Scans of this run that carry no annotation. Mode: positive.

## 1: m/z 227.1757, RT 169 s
        MZ     height
---------------------
  100.1121      1.000
  227.1758      0.449
  209.1651      0.326
   83.0857      0.042

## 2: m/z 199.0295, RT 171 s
        MZ     height
---------------------
  125.0026      1.000
  158.0030      0.457
  106.9920      0.416
  176.0135      0.295
   97.0077      0.183
   78.9972      0.040

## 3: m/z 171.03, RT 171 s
        MZ     height
---------------------
  148.0186      1.000
   97.0078      0.703
  130.0081      0.560
  120.0237      0.421
   78.9973      0.088

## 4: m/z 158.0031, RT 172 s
        MZ     height
---------------------
  125.0025      1.000
  106.9919      0.536
   97.0076      0.410
   78.9972      0.123

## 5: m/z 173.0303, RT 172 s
        MZ     height
---------------------
  150.0143      1.000
  122.0193      0.609
  132.0036      0.210
   99.0033      0.104

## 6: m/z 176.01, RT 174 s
        MZ     height
---------------------
  125.0025      1.000
  106.9920      0.403
   97.0076      0.251
  158.0030      0.245
  176.0135      0.157
   78.9972      0.050
  148.0185      0.044

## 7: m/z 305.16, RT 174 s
        MZ     height
---------------------
  305.1569      1.000
  276.9477      0.201
  294.9581      0.130
  248.9522      0.129
  238.9685      0.117
  266.9630      0.103
  253.8812      0.070
  302.9444      0.062
  220.9575      0.048
  256.9638      0.023

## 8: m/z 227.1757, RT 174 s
        MZ     height
---------------------
  100.1122      1.000
  227.1758      0.483
  209.1652      0.349

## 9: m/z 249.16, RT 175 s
        MZ     height
---------------------
  249.1577      1.000
  184.9694      0.192
  225.9156      0.135
  224.9282      0.063
  238.9554      0.057
  243.9249      0.053
  225.9321      0.053
  202.9644      0.033
  174.9853      0.027
  202.9468      0.018

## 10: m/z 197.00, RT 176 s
        MZ     height
---------------------
  186.9774      1.000
  173.9821      0.903
  194.9664      0.805
  168.9664      0.305
  166.9713      0.185
  182.9872      0.137
  158.9828      0.131
  168.9885      0.108
  184.9822      0.095
  170.9827      0.076

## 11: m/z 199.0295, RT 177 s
        MZ     height
---------------------
  125.0026      1.000
  158.0030      0.473
  106.9920      0.419
  176.0135      0.297
   97.0077      0.183

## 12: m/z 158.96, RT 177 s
        MZ     height
---------------------
  125.0027      1.000
   97.0077      0.561
  106.9921      0.384
  128.9509      0.357
  146.9615      0.319
  126.0060      0.315
  135.9455      0.178
  153.9561      0.161
  107.9954      0.122
  125.9611      0.119

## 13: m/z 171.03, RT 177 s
        MZ     height
---------------------
  148.0186      1.000
   97.0077      0.697
  130.0080      0.572
  120.0237      0.423
   78.9973      0.095

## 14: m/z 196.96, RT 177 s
        MZ     height
---------------------
  196.9603      1.000
  186.9775      0.394
  173.9821      0.323
  194.9663      0.323
  168.9664      0.139
  166.9714      0.074
  182.9874      0.059
  168.9881      0.046
  158.9824      0.040
  184.9817      0.032

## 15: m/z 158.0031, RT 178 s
        MZ     height
---------------------
  125.0024      1.000
  106.9919      0.533
   97.0076      0.416
   78.9972      0.116

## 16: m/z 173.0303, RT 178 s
        MZ     height
---------------------
  150.0143      1.000
  122.0193      0.627
  132.0037      0.206
   99.0033      0.111

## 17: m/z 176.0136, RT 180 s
        MZ     height
---------------------
  125.0025      1.000
  106.9919      0.403
   97.0076      0.260
  158.0029      0.245
  176.0134      0.160
   78.9972      0.051
  148.0185      0.045

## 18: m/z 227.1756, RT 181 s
        MZ     height
---------------------
  100.1122      1.000
  227.1758      0.487
  209.1651      0.330
   83.0859      0.041

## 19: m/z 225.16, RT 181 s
        MZ     height
---------------------
   98.0965      1.000
  214.9725      0.522
  196.9618      0.504
  225.1599      0.163
  186.9775      0.101
  222.9612      0.059
  178.9708      0.043

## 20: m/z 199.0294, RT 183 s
        MZ     height
---------------------
  125.0025      1.000
  158.0029      0.477
  106.9919      0.416
  176.0134      0.305
   97.0076      0.181

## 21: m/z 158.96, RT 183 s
        MZ     height
---------------------
  125.0026      1.000
   97.0077      0.561
  106.9920      0.386
  128.9508      0.347
  126.0060      0.330
  146.9614      0.319
  135.9454      0.177
  153.9560      0.157
  125.9610      0.113
  107.9953      0.110

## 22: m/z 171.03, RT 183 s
        MZ     height
---------------------
  148.0186      1.000
   97.0077      0.746
  130.0080      0.564
  120.0237      0.432
   78.9973      0.102

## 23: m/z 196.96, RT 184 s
        MZ     height
---------------------
  196.9601      1.000
  186.9774      0.409
  173.9820      0.363
  194.9663      0.332
  168.9661      0.159
  166.9714      0.082
  168.9877      0.052
  158.9824      0.048
  182.9871      0.046
  179.1070      0.038

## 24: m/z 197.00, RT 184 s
        MZ     height
---------------------
  186.9774      1.000
  173.9820      0.884
  194.9662      0.831
  168.9661      0.334
  166.9715      0.224
  182.9871      0.155
  158.9824      0.138
  170.9822      0.116
  168.9876      0.111
  179.1069      0.105

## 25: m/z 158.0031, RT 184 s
        MZ     height
---------------------
  125.0024      1.000
  106.9919      0.524
   97.0076      0.439
   78.9972      0.121

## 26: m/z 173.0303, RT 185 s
        MZ     height
---------------------
  150.0142      1.000
  122.0192      0.621
  132.0036      0.210
   99.0033      0.107

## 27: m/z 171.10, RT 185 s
        MZ     height
---------------------
  148.0186      1.000
   97.0077      0.818
  130.0080      0.565
  171.0993      0.458
  120.0237      0.457
   78.9973      0.105

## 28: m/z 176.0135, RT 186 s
        MZ     height
---------------------
  125.0025      1.000
  106.9919      0.400
   97.0076      0.252
  158.0029      0.247
  176.0134      0.163
   78.9972      0.049
  148.0185      0.046

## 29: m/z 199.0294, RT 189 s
        MZ     height
---------------------
  125.0025      1.000
  158.0029      0.477
  106.9919      0.419
  176.0134      0.305
   97.0076      0.181

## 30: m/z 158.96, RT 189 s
        MZ     height
---------------------
  125.0026      1.000
   97.0077      0.556
  106.9920      0.386
  128.9508      0.342
  126.0060      0.315
  146.9614      0.312
  135.9454      0.177
  153.9560      0.149
  107.9954      0.116
  125.9611      0.113

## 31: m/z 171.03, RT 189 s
        MZ     height
---------------------
  148.0185      1.000
   97.0077      0.728
  130.0080      0.562
  120.0236      0.441
   78.9972      0.091

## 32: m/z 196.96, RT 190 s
        MZ     height
---------------------
  196.9602      1.000
  186.9774      0.422
  194.9662      0.338
  173.9820      0.307
  168.9665      0.158
  166.9713      0.081
  158.9827      0.062
  182.9873      0.054
  184.9818      0.044
  168.9877      0.035

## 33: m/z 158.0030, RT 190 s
        MZ     height
---------------------
  125.0024      1.000
  106.9918      0.521
   97.0076      0.438
   78.9971      0.122

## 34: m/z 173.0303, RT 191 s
        MZ     height
---------------------
  150.0142      1.000
  122.0192      0.633
  132.0036      0.207
   99.0033      0.105

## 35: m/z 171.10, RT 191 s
        MZ     height
---------------------
  148.0186      1.000
   97.0077      0.792
  130.0080      0.568
  120.0237      0.461
  171.0993      0.223
   78.9972      0.099

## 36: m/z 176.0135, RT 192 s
        MZ     height
---------------------
  125.0025      1.000
  106.9919      0.405
   97.0076      0.257
  158.0029      0.247
  176.0134      0.162
   78.9972      0.053
  148.0185      0.049

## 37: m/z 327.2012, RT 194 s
        MZ     height
---------------------
   89.0598      1.000
  133.0860      0.637
  177.1124      0.120
  327.2031      0.069

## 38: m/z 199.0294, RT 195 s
        MZ     height
---------------------
  125.0025      1.000
  158.0029      0.488
  106.9919      0.429
  176.0134      0.307
   97.0076      0.182
   78.9972      0.041

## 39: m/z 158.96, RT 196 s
        MZ     height
---------------------
  125.0026      1.000
   97.0077      0.553
  106.9920      0.384
  128.9508      0.342
  126.0060      0.318
  146.9614      0.310
  135.9454      0.161
  153.9560      0.146
  107.9954      0.113
  125.9611      0.108

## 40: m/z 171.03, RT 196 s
        MZ     height
---------------------
  148.0185      1.000
   97.0077      0.738
  130.0080      0.561
  120.0237      0.448
   78.9972      0.099

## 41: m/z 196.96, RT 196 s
        MZ     height
---------------------
  196.9602      1.000
  186.9774      0.420
  194.9662      0.310
  173.9821      0.291
  168.9662      0.144
  166.9713      0.080
  158.9827      0.047
  179.1067      0.040
  182.9872      0.037
  168.9879      0.036

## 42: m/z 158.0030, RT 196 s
        MZ     height
---------------------
  125.0024      1.000
  106.9918      0.513
   97.0076      0.421
   78.9971      0.112

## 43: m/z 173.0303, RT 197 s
        MZ     height
---------------------
  150.0142      1.000
  122.0192      0.623
  132.0036      0.211
   99.0033      0.108

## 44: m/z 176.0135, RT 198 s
        MZ     height
---------------------
  125.0025      1.000
  106.9920      0.407
   97.0077      0.258
  158.0030      0.245
  176.0135      0.155
   78.9972      0.052
  148.0185      0.048

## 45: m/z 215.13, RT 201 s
        MZ     height
---------------------
  196.9617      1.000
  186.9776      0.124
  204.9424      0.071
  194.9665      0.070
  168.9674      0.050
  150.9430      0.042

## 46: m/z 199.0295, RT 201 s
        MZ     height
---------------------
  125.0025      1.000
  158.0029      0.487
  106.9919      0.422
  176.0134      0.308
   97.0076      0.182
   78.9972      0.041

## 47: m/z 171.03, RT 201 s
        MZ     height
---------------------
  148.0185      1.000
   97.0077      0.699
  130.0080      0.566
  120.0236      0.434
   78.9972      0.086

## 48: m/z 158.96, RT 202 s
        MZ     height
---------------------
  125.0026      1.000
   97.0077      0.567
  106.9920      0.375
  126.0060      0.326
  128.9508      0.323
  146.9614      0.303
  135.9454      0.168
  153.9560      0.149
  107.9954      0.117
  125.9611      0.110

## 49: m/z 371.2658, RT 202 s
        MZ     height
---------------------
  210.1491      1.000
  354.2394      0.413
  337.2116      0.366
  371.2671      0.293
  182.1539      0.224
  244.2023      0.191
  227.1759      0.185
  128.0708      0.184
  100.1121      0.106
  209.1647      0.104

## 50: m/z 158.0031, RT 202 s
        MZ     height
---------------------
  125.0025      1.000
  106.9919      0.531
   97.0076      0.443
   78.9972      0.122

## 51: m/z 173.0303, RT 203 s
        MZ     height
---------------------
  150.0142      1.000
  122.0193      0.625
  132.0036      0.210
   99.0033      0.110

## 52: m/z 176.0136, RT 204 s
        MZ     height
---------------------
  125.0025      1.000
  106.9919      0.395
   97.0076      0.254
  158.0030      0.252
  176.0135      0.165
   78.9972      0.050
  148.0185      0.047

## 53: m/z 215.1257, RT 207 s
        MZ     height
---------------------
  215.1257      1.000
  196.9617      0.540
  186.9777      0.078
  168.9671      0.042
  191.0502      0.040
  204.9426      0.040
  194.9666      0.026
  173.0395      0.024

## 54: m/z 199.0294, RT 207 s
        MZ     height
---------------------
  125.0025      1.000
  158.0030      0.485
  106.9920      0.418
  176.0135      0.317
   97.0077      0.186
   78.9972      0.042

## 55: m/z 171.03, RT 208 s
        MZ     height
---------------------
  148.0186      1.000
   97.0077      0.723
  130.0080      0.577
  120.0237      0.435
   78.9972      0.087

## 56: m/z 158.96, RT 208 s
        MZ     height
---------------------
  125.0026      1.000
   97.0077      0.539
  106.9920      0.389
  126.0060      0.327
  128.9508      0.322
  146.9614      0.304
  135.9454      0.168
  153.9560      0.141
  107.9954      0.115
  125.9610      0.109

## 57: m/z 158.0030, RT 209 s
        MZ     height
---------------------
  125.0024      1.000
  106.9919      0.513
   97.0076      0.433
   78.9972      0.123

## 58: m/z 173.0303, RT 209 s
        MZ     height
---------------------
  150.0142      1.000
  122.0192      0.620
  132.0036      0.208
   99.0033      0.106

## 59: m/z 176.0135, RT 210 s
        MZ     height
---------------------
  125.0025      1.000
  106.9919      0.405
   97.0076      0.255
  158.0029      0.248
  176.0134      0.164
   78.9972      0.052
  148.0185      0.050

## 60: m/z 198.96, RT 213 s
        MZ     height
---------------------
  125.0025      1.000
  158.0029      0.460
  106.9920      0.421
  176.0135      0.298
   97.0076      0.191
   78.9972      0.042

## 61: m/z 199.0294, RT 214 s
        MZ     height
---------------------
  125.0025      1.000
  158.0030      0.482
  106.9920      0.435
  176.0135      0.311
   97.0077      0.182
   78.9972      0.041

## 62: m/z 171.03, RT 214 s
        MZ     height
---------------------
  148.0186      1.000
   97.0077      0.741
  130.0080      0.576
  120.0237      0.445
   78.9973      0.094

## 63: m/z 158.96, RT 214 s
        MZ     height
---------------------
  125.0027      1.000
   97.0078      0.594
  106.9921      0.383
  126.0061      0.323
  128.9509      0.309
  146.9615      0.298
  135.9455      0.159
  153.9561      0.138
  107.9954      0.108
  125.9611      0.103

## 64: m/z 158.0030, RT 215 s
        MZ     height
---------------------
  125.0025      1.000
  106.9919      0.503
   97.0076      0.430
   78.9972      0.113

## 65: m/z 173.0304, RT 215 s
        MZ     height
---------------------
  150.0143      1.000
  122.0193      0.643
  132.0037      0.218
   99.0033      0.108

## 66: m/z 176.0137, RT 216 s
        MZ     height
---------------------
  125.0026      1.000
  106.9921      0.387
  158.0031      0.249
   97.0077      0.246
  176.0136      0.164
  148.0187      0.050
   78.9973      0.044

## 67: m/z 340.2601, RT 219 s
        MZ     height
---------------------
  322.2492      1.000
  340.2603      0.838
  209.1652      0.524
   96.0809      0.246
  114.0916      0.243
  227.1758      0.211
  113.1075      0.121
  226.1920      0.054

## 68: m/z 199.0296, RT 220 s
        MZ     height
---------------------
  125.0026      1.000
  158.0031      0.473
  106.9920      0.425
  176.0136      0.299
   97.0077      0.188
   78.9972      0.041

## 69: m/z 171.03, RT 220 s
        MZ     height
---------------------
  148.0187      1.000
   97.0078      0.719
  130.0081      0.575
  120.0238      0.433
   78.9973      0.093

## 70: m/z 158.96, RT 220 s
        MZ     height
---------------------
  125.0027      1.000
   97.0078      0.546
  106.9921      0.366
  126.0061      0.314
  128.9509      0.303
  146.9615      0.287
  135.9455      0.153
  153.9561      0.141
  107.9955      0.118
  125.9612      0.100

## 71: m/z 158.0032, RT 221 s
        MZ     height
---------------------
  125.0025      1.000
  106.9919      0.496
   97.0076      0.416
   78.9972      0.108

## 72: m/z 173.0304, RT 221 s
        MZ     height
---------------------
  150.0143      1.000
  122.0194      0.633
  132.0037      0.213
   99.0033      0.105

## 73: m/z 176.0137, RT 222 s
        MZ     height
---------------------
  125.0027      1.000
  106.9921      0.405
   97.0078      0.257
  158.0032      0.250
  176.0137      0.164
   78.9973      0.051
  148.0186      0.050

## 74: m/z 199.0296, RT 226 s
        MZ     height
---------------------
  125.0026      1.000
  158.0031      0.472
  106.9920      0.418
  176.0136      0.303
   97.0077      0.177

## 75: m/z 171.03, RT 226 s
        MZ     height
---------------------
  148.0187      1.000
   97.0078      0.719
  130.0082      0.573
  120.0238      0.425
   78.9973      0.088

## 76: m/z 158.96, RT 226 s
        MZ     height
---------------------
  125.0027      1.000
   97.0078      0.551
  106.9921      0.373
  128.9509      0.308
  126.0061      0.308
  146.9616      0.281
  135.9456      0.155
  153.9562      0.145
  107.9955      0.110
  125.9612      0.099

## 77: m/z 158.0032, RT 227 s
        MZ     height
---------------------
  125.0026      1.000
  106.9920      0.503
   97.0077      0.449
   78.9973      0.110

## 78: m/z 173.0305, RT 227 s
        MZ     height
---------------------
  150.0144      1.000
  122.0194      0.618
  132.0037      0.209
   99.0034      0.108

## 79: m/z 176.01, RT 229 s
        MZ     height
---------------------
  125.0027      1.000
  106.9921      0.391
   97.0078      0.254
  158.0031      0.247
  176.0137      0.163
  148.0187      0.052
   78.9973      0.050

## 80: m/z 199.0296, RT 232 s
        MZ     height
---------------------
  125.0026      1.000
  158.0031      0.479
  106.9920      0.429
  176.0136      0.301
   97.0077      0.180

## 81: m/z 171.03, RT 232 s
        MZ     height
---------------------
  148.0186      1.000
   97.0077      0.719
  130.0081      0.570
  120.0237      0.438
   78.9973      0.096

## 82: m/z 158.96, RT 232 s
        MZ     height
---------------------
  125.0027      1.000
   97.0077      0.559
  106.9921      0.376
  126.0060      0.310
  128.9509      0.302
  146.9615      0.269
  135.9455      0.151
  153.9561      0.141
  107.9954      0.108
  125.9612      0.093

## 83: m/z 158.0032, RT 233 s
        MZ     height
---------------------
  125.0025      1.000
  106.9919      0.479
   97.0076      0.417
   78.9972      0.099

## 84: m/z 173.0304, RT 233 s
        MZ     height
---------------------
  150.0143      1.000
  122.0194      0.635
  132.0037      0.216
   99.0033      0.110

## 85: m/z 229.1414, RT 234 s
        MZ     height
---------------------
  229.1415      1.000
  122.0195      0.050
  203.9726      0.042
  173.9820      0.035
  211.1268      0.033
  198.9797      0.020
  210.9516      0.019
  224.0070      0.016
  164.9425      0.010
  163.9404      0.009

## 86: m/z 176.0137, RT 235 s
        MZ     height
---------------------
  125.0026      1.000
  106.9921      0.399
   97.0077      0.259
  158.0031      0.245
  176.0136      0.162
   78.9973      0.053
  148.0186      0.052

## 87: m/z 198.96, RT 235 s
        MZ     height
---------------------
  125.0026      1.000
  158.0031      0.448
  106.9921      0.419
  176.0136      0.286
   97.0077      0.193
   78.9973      0.042

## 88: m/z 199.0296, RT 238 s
        MZ     height
---------------------
  125.0026      1.000
  158.0031      0.479
  106.9920      0.427
  176.0136      0.317
   97.0077      0.180
   78.9972      0.042

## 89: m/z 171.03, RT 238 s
        MZ     height
---------------------
  148.0186      1.000
   97.0078      0.721
  130.0081      0.573
  120.0237      0.441
   78.9973      0.090

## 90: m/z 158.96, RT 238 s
        MZ     height
---------------------
  125.0027      1.000
   97.0078      0.579
  106.9921      0.394
  126.0060      0.316
  128.9509      0.304
  146.9615      0.269
  135.9455      0.155
  153.9561      0.128
  107.9954      0.110
  125.9611      0.093

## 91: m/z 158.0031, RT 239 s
        MZ     height
---------------------
  125.0025      1.000
  106.9920      0.498
   97.0077      0.433
   78.9972      0.116

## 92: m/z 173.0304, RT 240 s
        MZ     height
---------------------
  150.0143      1.000
  122.0193      0.635
  132.0037      0.216
   99.0033      0.108

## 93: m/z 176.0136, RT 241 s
        MZ     height
---------------------
  125.0026      1.000
  106.9920      0.382
  158.0031      0.245
   97.0077      0.244
  176.0136      0.167
  148.0186      0.054
   78.9972      0.046

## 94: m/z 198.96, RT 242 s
        MZ     height
---------------------
  125.0026      1.000
  158.0031      0.467
  106.9920      0.426
  176.0135      0.295
   97.0077      0.191
   78.9972      0.043

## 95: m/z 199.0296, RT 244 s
        MZ     height
---------------------
  125.0026      1.000
  158.0030      0.475
  106.9920      0.427
  176.0135      0.299
   97.0077      0.185
   78.9972      0.042

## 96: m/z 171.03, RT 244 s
        MZ     height
---------------------
  148.0186      1.000
   97.0078      0.704
  130.0081      0.570
  120.0237      0.433
   78.9973      0.089

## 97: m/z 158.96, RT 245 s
        MZ     height
---------------------
  125.0027      1.000
   97.0078      0.542
  106.9921      0.359
  126.0061      0.322
  128.9509      0.296
  146.9615      0.270
  135.9455      0.144
  153.9561      0.132
  107.9954      0.111
  125.9611      0.097

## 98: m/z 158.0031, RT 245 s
        MZ     height
---------------------
  125.0025      1.000
  106.9919      0.470
   97.0076      0.417
   78.9972      0.096

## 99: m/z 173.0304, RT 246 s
        MZ     height
---------------------
  150.0143      1.000
  122.0193      0.609
  132.0036      0.212
   99.0033      0.105

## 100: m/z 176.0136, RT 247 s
        MZ     height
---------------------
  125.0026      1.000
  106.9920      0.384
   97.0077      0.246
  158.0030      0.244
  176.0135      0.166
  148.0185      0.054
   78.9972      0.044

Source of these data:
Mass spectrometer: Q-Exactive
Study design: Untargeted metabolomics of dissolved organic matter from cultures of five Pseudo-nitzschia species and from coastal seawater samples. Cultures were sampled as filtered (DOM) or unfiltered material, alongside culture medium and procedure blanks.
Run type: blank
Project: Pseudonitzschia Metabolomes
